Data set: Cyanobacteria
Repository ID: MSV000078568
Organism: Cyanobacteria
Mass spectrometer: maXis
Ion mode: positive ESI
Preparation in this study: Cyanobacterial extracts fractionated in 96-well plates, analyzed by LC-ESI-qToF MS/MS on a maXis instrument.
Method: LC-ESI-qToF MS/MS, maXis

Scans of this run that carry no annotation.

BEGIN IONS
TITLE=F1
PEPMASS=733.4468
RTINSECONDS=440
228.9519 6
276.1628 4
306.8969 4
362.9188 4
363.1539 4
427.7207 5
507.2214 8
618.3502 15
619.3546 6
669.1962 5
671.1748 5
729.4537 4
731.0347 4
731.4333 100
733.4388 18
END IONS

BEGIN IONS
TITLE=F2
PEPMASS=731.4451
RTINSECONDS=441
244.1732 25
288.9179 33
291.1865 37
311.2948 37
521.3209 34
556.1583 28
614.3610 21
614.3946 20
615.3736 20
618.3497 100
619.3514 60
627.2326 29
631.3859 36
672.7321 26
673.8218 33
702.4582 30
724.1886 24
727.4562 67
728.4597 51
729.3866 34
729.4601 20
END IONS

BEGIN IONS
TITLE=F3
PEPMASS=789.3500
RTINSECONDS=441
158.9616 17
226.9456 30
234.1086 20
235.1029 17
236.1172 15
242.9339 15
243.9369 23
288.9246 15
340.8775 15
347.1770 12
348.1896 16
354.0503 11
430.9111 12
465.1568 16
577.1893 14
579.2032 14
582.1966 13
604.3733 10
633.3187 15
676.2508 84
677.2479 24
678.2511 100
679.2542 44
680.2634 24
684.8141 16
711.7732 17
716.4753 11
718.4365 15
719.8086 17
720.2999 19
741.8308 16
747.4114 16
782.1266 14
END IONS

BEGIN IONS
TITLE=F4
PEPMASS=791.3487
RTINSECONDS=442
158.9619 4
226.9468 8
234.1065 4
269.9565 4
347.1894 5
352.0401 7
362.9266 4
418.8719 4
424.8978 5
455.2520 4
461.2724 6
463.1937 4
490.2504 4
571.1383 4
579.1900 4
581.1964 6
596.3135 4
628.2711 5
630.2682 4
637.5946 5
637.7554 5
670.2834 5
675.8912 5
676.2457 10
677.2607 4
677.8538 5
678.2527 31
679.2618 17
680.2662 6
722.7338 7
744.7624 5
788.4418 5
788.6542 5
789.3388 85
789.4299 8
791.3369 100
END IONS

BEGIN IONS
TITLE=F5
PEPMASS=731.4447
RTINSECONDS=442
107.9680 6
218.9154 6
226.9507 11
243.9374 8
288.9184 10
322.9130 7
391.8783 8
404.9082 6
459.3167 9
500.2931 6
506.2092 5
547.3001 7
563.7798 7
613.6895 6
614.3856 5
615.3618 6
618.3506 25
619.3439 13
620.3503 7
630.2881 6
632.3786 7
644.7927 6
672.7695 6
676.2432 7
727.4601 6
728.4561 12
729.4754 4
731.4350 100
END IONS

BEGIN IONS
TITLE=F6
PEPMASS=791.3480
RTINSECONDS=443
128.9562 5
147.1111 5
214.9872 6
226.9464 5
234.1099 12
353.0488 5
354.0536 7
449.1197 5
465.2053 5
467.1413 4
472.2161 5
538.2400 7
581.1899 4
604.8273 6
611.8325 7
626.5566 6
656.4229 7
676.2546 25
677.2643 12
678.2584 33
679.2573 20
680.2402 7
691.2817 5
691.3422 5
692.2897 5
692.8928 6
693.2850 7
704.2601 6
708.2642 6
731.1865 5
740.2832 6
771.9645 7
789.3435 71
791.3362 100
END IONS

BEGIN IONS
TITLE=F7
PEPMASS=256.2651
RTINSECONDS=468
61.9947 2
103.0737 2
109.1105 3
133.1002 2
144.1280 2
145.1141 3
149.9003 2
177.1322 3
178.9834 2
195.9122 2
201.1874 2
207.1711 2
208.8590 2
216.9203 2
219.2069 2
222.0925 2
236.1512 3
240.2706 2
241.1074 2
254.2464 2
256.2619 100
END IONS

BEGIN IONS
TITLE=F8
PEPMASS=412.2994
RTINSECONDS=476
187.0229 6
212.8302 5
213.0393 6
216.9206 5
220.9345 5
226.9479 5
229.0607 5
261.0676 7
266.2578 4
276.9330 6
299.1502 5
348.1599 5
359.2998 5
375.3161 6
376.3152 100
377.3197 35
378.3182 8
379.6898 5
382.3900 7
399.7148 6
410.3818 5
END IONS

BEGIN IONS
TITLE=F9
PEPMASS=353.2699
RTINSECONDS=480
111.0653 11
134.9991 9
216.9252 12
220.9374 9
267.1289 8
286.8856 8
288.9231 9
296.2826 12
300.9188 12
304.9163 11
331.3040 10
332.3057 10
337.3027 5
353.2656 100
END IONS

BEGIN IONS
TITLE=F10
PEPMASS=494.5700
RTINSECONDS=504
217.0760 49
226.9453 62
238.1131 41
288.9197 100
301.2193 42
352.8662 46
356.9286 53
357.9128 51
360.8408 38
382.3220 49
383.8275 47
424.9047 75
434.3785 38
443.1879 55
454.2975 42
461.3925 41
467.7201 51
492.5464 42
END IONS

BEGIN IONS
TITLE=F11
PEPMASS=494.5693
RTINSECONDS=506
90.9775 4
120.8407 3
156.9933 3
158.9671 3
220.9315 3
226.9533 7
238.1870 3
255.2762 3
281.9048 3
284.3295 3
288.9167 9
344.1276 3
350.8877 3
356.0516 3
356.9084 6
362.9259 3
367.0568 3
381.2953 5
382.3033 5
391.7056 3
397.1725 3
412.9464 3
429.0276 3
432.2823 3
449.2720 4
460.2855 4
460.7817 3
470.9717 3
471.2957 3
492.5546 3
494.5641 100
END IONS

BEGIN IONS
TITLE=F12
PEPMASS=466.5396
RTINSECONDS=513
237.7359 4
242.2799 4
306.2669 4
353.2657 14
362.9390 4
367.1639 5
375.8723 4
398.8803 5
401.1374 4
421.3575 4
464.2794 4
464.9659 4
466.5345 100
END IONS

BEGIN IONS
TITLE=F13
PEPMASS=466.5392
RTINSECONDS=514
136.0724 3
159.0754 4
165.8280 4
226.9515 3
242.2842 3
243.2859 3
261.1004 4
262.9110 3
263.1273 5
327.9337 4
353.2698 11
354.2726 4
362.9272 3
376.1428 4
423.1616 5
430.7658 4
464.2026 4
464.9940 3
466.5340 100
END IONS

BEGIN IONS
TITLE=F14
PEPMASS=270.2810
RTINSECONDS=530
116.1160 5
117.0703 5
128.1508 4
136.0769 5
155.1039 5
158.9673 5
185.9687 6
238.1565 4
252.2107 4
270.2779 100
END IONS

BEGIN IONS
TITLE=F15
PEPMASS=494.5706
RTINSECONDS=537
90.9719 2
140.0657 2
177.1143 2
209.1302 3
220.9321 3
225.1828 3
226.9495 6
242.2883 3
263.1175 3
270.3154 3
271.3228 3
288.9171 7
322.1670 2
337.8434 3
339.2094 2
350.3628 4
356.9128 3
356.9541 2
357.9137 2
366.4475 3
372.0774 2
381.3000 2
411.7952 3
451.3803 3
459.7875 2
464.7558 3
473.3035 2
489.6938 2
492.5476 3
494.5649 100
END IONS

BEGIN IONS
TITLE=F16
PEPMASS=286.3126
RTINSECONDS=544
102.0880 3
172.1351 4
219.9946 3
268.2980 3
284.2925 63
286.3089 100
END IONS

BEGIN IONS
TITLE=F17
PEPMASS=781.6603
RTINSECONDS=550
158.9629 10
161.0317 9
226.9488 15
306.9011 7
312.8713 7
378.8725 7
380.2491 7
381.2965 11
398.2365 7
422.3630 8
423.3448 100
424.2467 7
424.3493 29
425.3446 18
427.2817 7
444.9123 9
446.7614 7
452.8272 7
649.2331 10
664.7314 9
722.3610 7
737.3630 7
770.8491 7
779.5151 22
END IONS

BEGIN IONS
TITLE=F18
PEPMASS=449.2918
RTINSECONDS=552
188.0972 7
188.1518 7
226.9523 17
242.9212 6
262.0305 6
301.2095 6
307.1244 7
343.0065 6
346.2024 8
374.2726 6
381.2958 100
382.2996 15
383.2971 5
383.3293 6
385.8312 6
403.2784 11
425.8636 7
END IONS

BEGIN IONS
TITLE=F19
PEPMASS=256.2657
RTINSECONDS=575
122.0360 6
124.0207 6
147.0895 7
162.0206 7
166.0789 6
173.0609 6
186.0342 4
189.1603 6
189.9934 6
191.8057 6
213.1208 7
238.2468 5
256.2625 100
END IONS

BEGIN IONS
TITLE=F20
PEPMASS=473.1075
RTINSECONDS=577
116.0515 23
128.1463 12
172.1154 43
173.1088 9
174.1048 9
226.9483 11
268.0202 8
339.9023 12
470.4222 9
471.1026 100
471.1621 9
471.2275 7
471.2658 8
471.3363 9
471.3782 10
END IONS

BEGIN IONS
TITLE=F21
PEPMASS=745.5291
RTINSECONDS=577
158.9623 7
201.0723 7
313.1249 6
317.9118 9
320.9319 6
333.2494 7
382.3011 7
385.2370 5
419.3375 8
435.1926 6
456.8406 4
510.5860 6
524.8283 7
540.8930 5
608.8980 7
608.9667 6
745.5225 100
END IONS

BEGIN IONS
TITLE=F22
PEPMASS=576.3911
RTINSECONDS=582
144.0780 6
158.9615 8
188.1051 5
204.0577 5
226.9468 8
231.1833 5
254.2786 5
277.1338 4
294.9413 5
301.1675 5
308.8914 6
314.2525 8
348.3086 6
375.8987 6
387.3882 5
430.9176 4
431.9098 5
442.8669 5
540.3340 5
540.8523 7
562.0333 5
565.3815 7
572.2859 5
572.6097 4
573.3903 15
573.8997 11
574.3962 7
574.4761 4
574.5518 4
576.3847 100
END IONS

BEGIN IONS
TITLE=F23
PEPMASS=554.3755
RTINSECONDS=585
188.1053 5
226.9511 6
254.1423 12
263.1333 5
358.7873 6
402.8051 7
417.7370 4
421.8966 5
459.8552 5
468.8361 6
486.9706 6
512.1970 5
537.6682 4
543.3829 6
543.8842 5
545.3845 5
551.3522 4
552.0983 4
552.3850 6
554.3697 100
END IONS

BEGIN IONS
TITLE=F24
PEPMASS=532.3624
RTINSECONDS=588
145.0978 7
158.9565 7
176.1065 8
177.0984 6
188.1027 8
226.9489 5
335.2509 6
350.8098 6
451.1180 6
453.7682 6
463.2037 6
468.9659 6
487.3445 7
499.3468 7
521.3672 8
521.8643 8
522.8788 8
529.3748 5
530.4519 8
530.5261 19
532.3552 100
END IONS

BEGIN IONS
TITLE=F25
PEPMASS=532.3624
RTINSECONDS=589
158.9545 6
166.0943 5
226.9525 14
236.9843 5
294.1454 5
381.2856 5
395.2192 7
398.8957 5
430.9200 5
471.7985 5
502.8613 5
503.2943 5
511.4763 5
521.3608 6
521.8791 7
529.3820 4
529.4343 5
530.3555 6
530.4202 5
530.5250 30
532.3580 100
END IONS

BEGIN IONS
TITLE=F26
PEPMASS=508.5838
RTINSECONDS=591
99.1137 48
166.0944 59
188.0998 65
210.1155 56
226.9481 57
227.9627 60
246.8906 46
256.2594 100
256.2934 44
257.8874 63
258.2679 53
273.8297 59
283.3102 53
284.2975 47
292.1996 47
306.8940 85
308.8811 48
318.1458 49
347.2472 48
369.1533 48
371.1675 52
375.2008 54
397.2346 62
425.1447 44
430.9055 47
442.2502 44
465.2514 48
487.8010 44
499.3640 51
499.8581 58
505.3730 63
506.5654 83
END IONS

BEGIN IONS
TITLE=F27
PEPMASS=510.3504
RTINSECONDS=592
128.9540 6
172.1091 5
221.1358 5
226.9538 5
254.1453 5
271.9061 5
288.2020 6
305.0034 5
306.8952 5
308.8774 6
311.0079 5
329.2371 4
330.2617 6
335.1592 5
341.3639 5
343.3451 5
345.0363 5
373.2100 6
373.7177 5
397.2675 8
411.4673 5
422.2889 6
448.3525 5
465.3257 6
466.5201 6
466.8813 5
472.0952 8
472.7944 4
473.0860 6
474.2469 5
499.3446 11
499.8548 5
507.8636 5
508.3975 12
508.5761 100
508.6982 7
END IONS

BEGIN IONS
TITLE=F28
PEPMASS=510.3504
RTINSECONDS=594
107.9845 7
158.9628 7
177.1110 6
268.2912 6
306.9049 8
329.2384 11
357.8370 6
374.8878 8
397.2232 6
441.8768 6
442.8624 6
443.7867 6
471.0959 7
471.8070 6
499.3491 8
508.5747 100
END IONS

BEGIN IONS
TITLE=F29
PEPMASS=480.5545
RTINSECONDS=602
153.0531 4
184.8870 4
214.2409 4
226.2499 4
256.2981 4
256.8623 3
270.3102 3
278.1943 4
307.2251 3
344.8552 4
361.1623 3
372.8410 4
381.3012 3
382.2968 3
419.2677 4
423.2425 4
433.2097 4
441.2836 4
445.8065 3
477.2294 4
477.3236 6
478.5390 5
480.5488 100
END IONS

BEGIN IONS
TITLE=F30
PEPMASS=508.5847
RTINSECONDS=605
184.8843 6
224.1143 12
226.9551 10
230.9352 5
243.9905 6
256.2577 5
256.2936 4
268.3014 6
270.2741 7
277.1429 6
284.2924 19
306.8904 12
318.7814 7
324.2596 6
356.9082 7
371.1532 5
405.8464 6
411.7499 6
415.7823 6
417.7326 6
420.8055 6
444.8740 6
463.0572 6
487.8094 5
505.3217 6
505.5573 6
506.1336 6
506.3486 9
506.5392 9
506.5692 10
508.5777 100
END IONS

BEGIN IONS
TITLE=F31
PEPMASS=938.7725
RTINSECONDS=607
158.9607 15
226.9483 23
242.9162 9
336.9107 9
362.9312 10
388.8511 9
389.1808 8
430.9112 14
466.5310 100
467.5370 42
468.5432 15
539.7424 11
566.8934 7
582.8814 9
620.2510 10
658.3066 10
676.8709 8
702.8535 6
710.8027 12
717.9329 9
800.8936 12
804.8243 9
824.7827 9
890.2112 10
935.7419 6
END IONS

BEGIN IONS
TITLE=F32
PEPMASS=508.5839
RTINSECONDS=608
220.9551 8
254.2466 8
256.2646 8
258.2643 7
273.7996 7
284.3292 6
297.0504 7
306.8960 7
307.8950 8
336.8116 7
340.3530 7
393.3060 7
437.4158 8
464.4670 7
471.7921 7
492.5594 7
505.8914 8
506.5553 5
508.5775 100
END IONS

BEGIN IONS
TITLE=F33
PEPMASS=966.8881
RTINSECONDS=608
226.9510 11
494.5642 100
495.2960 53
495.5663 30
496.2998 9
496.5720 11
497.3026 7
END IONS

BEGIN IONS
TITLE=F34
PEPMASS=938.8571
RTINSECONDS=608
158.9619 4
226.9478 15
231.1649 5
242.9172 4
256.9609 4
294.9479 7
330.2506 5
337.0856 5
362.9116 4
413.2493 5
430.9065 4
442.8650 4
465.2289 5
466.5316 100
467.1561 4
467.4616 4
467.5341 37
468.5338 11
469.5363 5
494.5625 4
495.2886 4
502.8787 5
522.6089 4
544.5194 6
582.2751 5
619.7445 5
634.8856 4
635.8521 4
654.7866 5
667.7354 4
838.8298 5
850.6693 4
872.8363 4
873.7009 5
873.8068 4
END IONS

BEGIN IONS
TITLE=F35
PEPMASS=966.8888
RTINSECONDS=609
362.9264 4
492.5560 4
493.5457 4
494.5632 100
495.2085 4
495.2979 47
495.5664 44
496.2989 15
496.5646 8
497.3010 5
END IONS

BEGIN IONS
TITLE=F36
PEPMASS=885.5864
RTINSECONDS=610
158.9657 9
226.9498 13
301.1400 6
381.2913 6
410.4680 16
411.1134 8
411.4706 5
413.2644 49
414.1363 7
414.2653 16
414.3713 10
415.1815 6
415.2631 10
415.3523 7
437.1468 7
456.8466 6
466.5460 6
474.3641 9
492.1095 6
494.5623 62
495.2958 100
495.5663 28
496.3040 43
497.3109 10
497.3999 6
513.2604 7
513.2994 10
531.5152 6
583.8813 6
682.7139 6
702.9037 8
881.5795 7
883.5463 6
END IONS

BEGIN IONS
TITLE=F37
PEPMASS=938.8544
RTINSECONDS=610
158.9596 6
159.0123 10
226.9507 34
242.9216 5
252.8841 5
294.9464 6
326.2986 5
391.3275 5
393.2907 5
395.0887 5
414.2689 5
427.2319 5
430.9053 5
459.1937 7
466.5329 100
466.6631 5
467.5369 51
468.5422 7
469.5446 4
496.3085 5
498.8925 5
508.5861 6
510.8599 5
512.2637 4
515.7932 5
534.2029 5
548.5941 5
634.8719 5
635.9181 5
648.8370 5
769.7712 5
770.8816 5
871.7146 5
879.8075 7
882.4780 5
END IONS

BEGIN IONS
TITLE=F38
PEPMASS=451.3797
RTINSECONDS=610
162.0970 5
226.9606 6
260.0338 7
341.1184 5
381.2970 10
382.2991 5
403.2733 5
413.2728 12
414.2613 4
417.2579 6
449.2772 5
451.3742 100
END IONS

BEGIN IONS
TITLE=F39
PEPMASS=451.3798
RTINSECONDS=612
139.1548 3
155.1790 3
178.9847 3
184.8881 3
226.9540 2
276.2440 3
286.8133 3
288.9205 3
381.2990 4
382.2935 3
385.1725 3
388.7903 3
413.2632 3
413.3007 3
416.2516 3
428.9887 4
448.3064 2
448.5028 2
448.8569 3
449.2777 3
449.3799 3
451.3765 100
END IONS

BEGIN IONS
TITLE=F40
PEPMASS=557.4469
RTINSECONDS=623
158.9620 100
216.9169 41
226.9502 86
242.8966 38
283.2621 54
357.2267 36
445.9016 45
489.3036 42
513.3397 47
526.3224 53
555.3417 39
END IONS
